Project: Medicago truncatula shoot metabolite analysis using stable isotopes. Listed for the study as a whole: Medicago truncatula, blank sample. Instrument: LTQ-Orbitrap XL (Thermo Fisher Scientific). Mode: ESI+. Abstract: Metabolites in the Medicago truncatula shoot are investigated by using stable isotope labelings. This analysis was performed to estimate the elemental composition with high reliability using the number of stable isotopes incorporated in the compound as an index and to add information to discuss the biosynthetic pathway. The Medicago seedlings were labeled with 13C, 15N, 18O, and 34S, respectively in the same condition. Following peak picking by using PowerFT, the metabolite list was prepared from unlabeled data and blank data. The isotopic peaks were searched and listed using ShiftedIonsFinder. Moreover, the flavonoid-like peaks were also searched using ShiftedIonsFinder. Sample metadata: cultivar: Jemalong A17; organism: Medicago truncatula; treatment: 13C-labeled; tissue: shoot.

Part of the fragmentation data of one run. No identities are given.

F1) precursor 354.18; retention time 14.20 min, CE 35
#mz;Abund
185.14;10
186.17;100
187.16;52

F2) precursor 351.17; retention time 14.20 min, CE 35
#mz;Abund
183.17;45
184.16;100
185.17;94
186.17;36
333.16;7

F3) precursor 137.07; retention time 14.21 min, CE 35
#mz;Abund
90.00;100
91.11;7
120.02;5

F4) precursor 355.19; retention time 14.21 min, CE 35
#mz;Abund
187.09;100
309.17;7

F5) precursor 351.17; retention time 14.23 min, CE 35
#mz;Abund
184.17;18
185.15;74
186.14;100
187.16;33
311.20;7
329.06;9

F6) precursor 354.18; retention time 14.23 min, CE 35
#mz;Abund
186.11;100
187.13;56
336.24;4

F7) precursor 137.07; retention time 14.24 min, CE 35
#mz;Abund
90.01;100
91.03;7
120.00;5

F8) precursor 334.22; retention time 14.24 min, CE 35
#mz;Abund
103.08;6
121.14;100
122.15;5
271.18;5
272.32;5
274.35;5
281.19;4
288.46;9
289.23;16
290.20;4
316.18;27
317.23;15
324.92;7

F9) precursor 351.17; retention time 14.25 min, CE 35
#mz;Abund
183.05;39
184.19;100
185.17;87
186.27;33
187.27;5
305.25;4
306.52;5
316.15;7
333.16;21
334.14;8

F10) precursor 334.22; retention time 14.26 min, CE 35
#mz;Abund
103.12;5
121.00;100
122.09;4
165.21;9
210.18;4
271.23;5
273.14;6
280.93;4
287.21;8
288.14;15
289.23;12
290.34;8
315.20;14
316.25;16
317.24;17
318.28;5

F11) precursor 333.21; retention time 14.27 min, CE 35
#mz;Abund
103.10;6
121.02;100
271.07;4
287.04;12
288.11;13
289.22;7
301.16;4
315.12;32
316.20;9
318.45;4
324.43;6

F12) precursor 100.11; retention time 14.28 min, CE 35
#mz;Abund
72.08;8
78.98;4
82.08;11
82.98;100
88.56;5

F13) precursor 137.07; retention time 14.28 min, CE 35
#mz;Abund
89.97;100
91.05;7
118.99;4
119.97;5

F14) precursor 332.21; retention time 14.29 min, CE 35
#mz;Abund
103.01;9
120.08;7
121.06;100
164.17;15
165.19;20
224.01;13
269.19;17
286.20;15
287.14;23
288.22;25
290.50;7
296.28;7
303.39;7
308.76;9
314.20;59
315.17;23
322.65;14
323.50;10

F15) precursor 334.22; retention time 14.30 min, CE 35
#mz;Abund
103.03;8
121.05;100
122.15;5
288.46;6
289.18;6
290.08;5
315.51;6
316.28;13
317.25;5
324.74;4

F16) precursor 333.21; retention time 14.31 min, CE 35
#mz;Abund
102.99;7
121.12;100
165.16;9
199.23;6
287.23;12
288.28;9
289.36;5
315.17;30
316.25;4
324.10;13

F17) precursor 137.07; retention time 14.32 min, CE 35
#mz;Abund
90.00;100
91.09;5
120.08;5

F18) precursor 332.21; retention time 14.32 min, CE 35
#mz;Abund
103.09;11
121.02;100
146.19;6
147.04;8
164.05;21
165.16;15
198.23;6
224.20;11
270.33;7
271.30;8
286.04;18
287.10;23
288.09;12
296.20;6
314.14;53
315.34;18
322.93;14
332.38;9

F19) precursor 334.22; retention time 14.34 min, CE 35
#mz;Abund
103.12;7
121.13;100
215.30;5
271.10;5
272.19;5
288.13;9
289.10;15
298.10;5
306.26;5
310.47;6
315.19;5
316.19;21
317.21;10
324.92;16
325.74;4

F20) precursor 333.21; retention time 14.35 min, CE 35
#mz;Abund
103.11;8
121.14;100
165.15;13
199.18;10
210.07;17
271.30;7
274.95;8
287.11;14
288.11;15
289.30;9
292.01;6
297.31;8
303.49;7
309.86;6
314.57;11
315.21;37
316.20;8
324.16;24

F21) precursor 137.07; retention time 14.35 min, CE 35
#mz;Abund
90.04;100
91.12;7
120.03;5

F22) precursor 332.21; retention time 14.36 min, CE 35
#mz;Abund
103.07;11
121.06;89
164.09;21
165.21;18
198.25;22
209.17;20
224.15;15
269.11;14
286.03;30
287.13;44
288.22;19
291.30;11
296.15;12
308.85;14
314.09;100
315.24;18
317.49;13
322.89;54

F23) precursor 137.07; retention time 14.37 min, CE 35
#mz;Abund
89.01;33
89.99;100
91.04;33
119.03;7
120.01;7

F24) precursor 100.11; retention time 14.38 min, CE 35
#mz;Abund
54.75;5
57.02;7
57.86;6
71.07;13
72.05;47
77.73;5
79.11;18
82.06;10
83.10;100
88.07;25
90.73;9

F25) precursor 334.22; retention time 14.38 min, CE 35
#mz;Abund
121.10;58
149.13;7
215.09;8
270.46;10
271.26;14
288.24;14
289.22;42
290.20;15
291.10;7
292.99;12
298.19;16
299.16;8
306.41;7
316.06;100
317.24;18
319.36;10
324.94;37
325.97;10

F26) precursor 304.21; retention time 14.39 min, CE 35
#mz;Abund
241.35;14
242.33;16
248.19;16
257.22;45
258.37;61
259.24;77
260.15;15
262.95;58
274.02;13
275.19;17
281.01;17
286.12;100
287.05;66
288.22;14
289.22;20
292.25;15
295.08;58
304.50;13

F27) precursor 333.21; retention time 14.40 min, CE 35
#mz;Abund
120.04;7
121.02;32
165.12;10
199.27;9
210.04;40
236.38;5
285.91;5
287.09;22
288.23;26
289.19;9
297.14;30
297.99;15
304.12;6
315.11;100
316.15;15
318.66;9
323.80;12
324.73;17

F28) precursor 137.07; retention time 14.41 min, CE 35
#mz;Abund
88.99;29
90.01;100
91.05;29
95.10;5
117.77;5
119.03;8
120.02;7

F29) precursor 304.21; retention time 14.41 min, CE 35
#mz;Abund
241.28;12
242.57;16
257.27;36
258.25;54
259.06;100
260.11;12
262.42;13
263.27;20
275.27;18
276.12;17
280.71;15
281.32;13
285.57;16
286.32;89
287.21;61
289.29;21
295.04;35
304.43;18

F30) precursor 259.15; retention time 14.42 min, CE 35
#mz;Abund
90.91;44
130.13;12
147.10;15
187.05;12
212.28;11
213.09;35
214.09;28
215.35;14
217.15;18
218.07;32
223.10;14
228.08;11
231.16;27
241.11;100
242.24;32
244.40;12
249.83;23
259.20;11

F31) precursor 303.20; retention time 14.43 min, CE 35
#mz;Abund
135.05;9
243.17;9
247.13;15
256.36;20
257.21;37
258.08;54
259.03;17
261.28;10
267.44;10
274.76;11
279.73;14
283.20;28
285.18;100
286.24;21
287.23;14
288.36;16
289.28;16
293.97;44

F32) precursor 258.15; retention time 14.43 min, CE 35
#mz;Abund
91.06;32
122.14;100
156.09;8
212.05;15
213.14;23
214.14;10
215.13;10
217.09;40
222.08;11
227.14;13
230.14;12
234.98;31
240.11;96
241.12;28
243.29;15
248.66;9
249.34;16
258.08;19

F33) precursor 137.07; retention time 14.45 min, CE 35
#mz;Abund
81.12;5
89.03;30
90.01;100
91.04;27
95.10;4
117.87;5
119.08;9
120.02;7
126.12;5

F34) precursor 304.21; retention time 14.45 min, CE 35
#mz;Abund
113.08;16
241.22;25
248.07;12
257.09;28
258.20;42
259.05;56
260.26;11
262.32;19
263.06;27
275.22;14
276.10;18
280.83;18
286.14;100
287.08;91
289.27;38
294.60;42
295.39;48
304.33;20

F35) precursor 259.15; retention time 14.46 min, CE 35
#mz;Abund
91.00;26
130.12;18
147.06;14
187.06;9
213.16;23
214.20;14
215.22;17
217.08;21
218.13;20
231.15;25
236.64;11
241.06;100
242.21;36
243.65;10
244.42;9
245.31;39
247.11;15
250.04;25

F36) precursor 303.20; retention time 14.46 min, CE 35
#mz;Abund
179.23;10
240.29;12
256.16;10
257.17;47
258.13;37
259.23;10
260.42;11
261.25;10
274.26;15
275.18;14
283.07;17
285.17;100
286.21;34
287.16;15
288.28;15
294.05;35
294.76;14
303.28;9

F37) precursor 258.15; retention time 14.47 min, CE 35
#mz;Abund
91.00;19
122.08;43
196.16;12
212.18;16
213.15;12
214.15;8
216.40;15
217.06;28
229.34;8
230.20;11
234.97;27
240.11;100
241.15;21
243.22;13
244.06;11
248.95;17
249.77;11
258.10;26

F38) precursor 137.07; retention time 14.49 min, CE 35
#mz;Abund
81.08;4
89.03;31
90.05;100
91.03;30
95.12;4
119.07;11
120.08;6

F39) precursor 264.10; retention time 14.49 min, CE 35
#mz;Abund
127.17;9
172.05;52
173.14;8
217.10;21
222.25;6
246.32;18
246.99;100
249.27;4

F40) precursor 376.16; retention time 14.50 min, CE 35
#mz;Abund
237.06;10
306.66;5
310.12;5
325.13;12
331.99;5
333.19;12
334.21;8
342.96;100
360.34;22
361.04;64
368.90;9

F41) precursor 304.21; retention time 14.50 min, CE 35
#mz;Abund
113.10;11
234.27;11
240.97;11
258.10;21
259.09;38
260.30;14
262.46;15
263.15;21
268.25;11
273.32;11
275.26;14
280.70;18
286.23;100
287.18;33
289.33;22
294.98;20
295.81;11
304.24;13

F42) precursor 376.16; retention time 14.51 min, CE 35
#mz;Abund
209.25;5
236.19;10
305.95;8
314.24;6
323.98;20
331.10;11
332.20;11
333.30;7
341.45;36
342.16;100
359.08;51
359.99;94

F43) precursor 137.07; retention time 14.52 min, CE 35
#mz;Abund
89.02;28
90.00;100
91.06;28
94.98;4
119.02;8
120.03;5

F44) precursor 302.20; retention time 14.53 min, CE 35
#mz;Abund
113.02;20
119.12;19
258.08;41
259.08;31
261.40;15
263.12;15
268.31;18
274.32;13
275.37;25
276.18;12
281.13;34
285.60;21
286.26;100
287.15;46
288.10;20
289.32;17
294.62;19
295.25;23

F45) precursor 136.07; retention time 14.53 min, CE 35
#mz;Abund
88.98;100
90.09;42
117.98;8
118.99;19

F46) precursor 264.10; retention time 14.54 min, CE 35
#mz;Abund
127.14;26
172.14;54
173.16;10
217.11;25
218.12;7
219.14;6
222.24;8
235.18;7
236.26;6
246.37;45
247.16;100
249.16;9
264.16;8

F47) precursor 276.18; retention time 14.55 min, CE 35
#mz;Abund
213.27;7
216.33;6
230.50;16
232.08;7
233.25;10
234.16;9
235.12;9
240.25;10
246.16;8
247.09;20
248.18;8
258.24;97
259.05;100
261.20;32
266.85;8
267.72;9
269.80;6
276.23;28

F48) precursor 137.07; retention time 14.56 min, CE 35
#mz;Abund
89.01;30
90.02;100
91.14;24
95.07;5
119.03;8
119.99;7

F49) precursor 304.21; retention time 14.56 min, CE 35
#mz;Abund
101.06;15
113.15;14
118.94;60
185.24;13
241.09;14
258.22;32
259.25;44
262.19;23
263.03;16
272.06;17
275.36;24
280.80;29
286.13;100
286.94;54
289.35;17
295.09;50
298.03;13
304.34;17

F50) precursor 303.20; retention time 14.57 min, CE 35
#mz;Abund
119.07;69
135.12;50
199.95;18
214.11;23
257.11;30
257.94;58
259.03;17
267.22;18
271.61;15
274.21;16
280.92;15
283.21;30
284.64;26
285.26;100
286.13;64
288.30;21
293.56;24
294.42;16

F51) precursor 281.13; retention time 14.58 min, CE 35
#mz;Abund
164.96;7
190.42;10
191.11;9
213.26;7
219.21;10
221.36;12
235.13;16
236.16;22
238.25;11
239.41;16
245.23;15
252.21;17
253.25;21
263.15;100
264.20;16
265.07;13
266.14;9
267.34;10

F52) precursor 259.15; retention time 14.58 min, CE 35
#mz;Abund
91.00;16
147.08;13
154.14;16
196.23;14
198.21;12
199.11;16
213.14;20
214.24;16
217.17;13
218.08;39
223.15;12
226.95;10
231.07;13
235.73;16
241.14;100
242.23;47
245.18;14
249.95;21

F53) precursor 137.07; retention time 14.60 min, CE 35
#mz;Abund
81.04;4
89.03;28
90.03;100
91.10;17
95.02;5
119.02;8
120.02;6

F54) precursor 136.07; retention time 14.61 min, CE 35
#mz;Abund
88.98;100
90.04;40
117.93;7
118.97;17

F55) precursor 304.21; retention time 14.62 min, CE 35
#mz;Abund
101.08;18
119.06;52
258.27;23
259.19;15
260.14;12
263.11;13
272.41;22
273.40;13
275.23;11
280.54;34
281.59;27
286.20;100
287.11;47
289.25;18
291.45;17
294.65;30
295.50;30
304.28;19

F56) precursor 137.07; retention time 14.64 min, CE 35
#mz;Abund
81.03;4
88.99;34
90.00;100
91.12;33
119.03;8
120.05;6

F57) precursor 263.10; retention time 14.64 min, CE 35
#mz;Abund
115.05;22
126.10;5
130.11;5
149.18;34
158.10;5
199.09;12
200.17;6
216.10;6
217.17;8
218.18;6
219.15;5
222.15;17
232.12;100
233.19;72
234.22;5
245.23;63
246.17;23
263.23;21

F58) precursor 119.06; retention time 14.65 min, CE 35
#mz;Abund
72.02;9
74.98;18
89.96;19
98.28;4
101.01;15
102.01;100
107.36;4

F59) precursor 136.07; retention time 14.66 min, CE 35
#mz;Abund
89.00;100
90.00;41
117.96;8
119.07;16

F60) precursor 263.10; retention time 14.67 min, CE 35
#mz;Abund
115.09;22
149.14;39
173.06;9
199.13;14
200.22;10
201.36;8
217.14;19
218.12;17
221.15;14
222.14;31
232.19;100
233.16;84
234.15;13
244.21;19
245.18;72
246.13;31
247.15;16
263.23;36

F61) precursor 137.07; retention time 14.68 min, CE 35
#mz;Abund
90.01;100
91.04;7
95.01;4
119.99;4

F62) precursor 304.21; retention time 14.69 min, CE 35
#mz;Abund
118.99;14
191.28;11
241.06;13
257.15;46
258.20;33
259.12;57
260.18;12
262.22;17
263.16;15
274.31;12
276.42;12
281.10;28
286.22;100
287.07;39
289.28;21
294.71;16
295.45;26
304.34;18

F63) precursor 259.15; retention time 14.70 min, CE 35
#mz;Abund
90.97;58
147.12;17
154.14;33
155.21;21
198.16;22
199.20;15
213.17;20
214.22;12
215.20;14
217.14;19
218.02;25
231.20;14
235.51;13
241.05;100
242.13;58
244.17;16
245.37;13
250.12;20

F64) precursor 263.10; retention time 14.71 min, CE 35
#mz;Abund
115.09;21
149.10;39
172.17;5
199.26;12
200.24;7
217.26;4
218.09;4
222.16;17
232.15;100
233.16;84
234.15;5
235.16;4
245.12;64
246.15;14
249.36;4
263.24;20

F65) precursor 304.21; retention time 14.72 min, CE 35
#mz;Abund
113.05;21
232.85;12
241.08;18
248.26;12
257.23;37
258.25;41
259.09;69
260.18;13
262.24;15
263.04;18
272.46;11
275.30;11
280.77;11
286.07;100
287.14;29
289.14;28
295.02;21
304.21;23

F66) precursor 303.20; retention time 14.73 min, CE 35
#mz;Abund
135.06;41
243.19;12
256.32;41
257.43;66
258.14;58
259.25;12
261.28;18
262.15;12
267.25;19
273.96;16
275.07;21
279.85;11
283.07;34
285.06;100
285.94;25
287.09;14
288.39;22
294.09;58

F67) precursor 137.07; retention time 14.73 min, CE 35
#mz;Abund
90.02;100
91.11;6
95.08;4
120.00;5

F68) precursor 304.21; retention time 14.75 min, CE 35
#mz;Abund
90.96;12
113.05;12
220.10;11
241.13;13
257.28;43
258.24;37
259.10;42
262.19;12
262.98;15
275.32;15
276.23;15
280.89;13
286.18;100
287.19;32
288.08;10
289.23;16
295.05;50
304.28;11

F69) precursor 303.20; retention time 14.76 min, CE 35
#mz;Abund
135.07;12
228.43;11
241.27;14
256.30;18
257.22;32
257.97;56
261.33;13
262.14;12
267.16;27
275.28;12
280.11;14
283.10;14
285.16;100
286.27;24
287.31;12
289.30;10
294.02;47
295.02;10

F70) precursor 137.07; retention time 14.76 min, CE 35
#mz;Abund
90.00;100
91.10;6
119.00;4
119.98;5

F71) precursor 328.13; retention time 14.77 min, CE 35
#mz;Abund
143.02;13
256.76;5
292.43;4
293.04;9
310.90;100

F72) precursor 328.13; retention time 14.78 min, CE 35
#mz;Abund
125.05;5
143.06;19
275.14;6
282.13;4
283.22;4
292.28;9
293.06;11
309.41;17
310.20;71
310.99;100

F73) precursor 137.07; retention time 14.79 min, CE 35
#mz;Abund
90.02;100
91.05;6
95.00;4
118.90;4
120.07;5

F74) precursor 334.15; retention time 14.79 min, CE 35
#mz;Abund
149.01;14
262.94;5
281.11;5
299.06;12
316.24;20
316.92;100
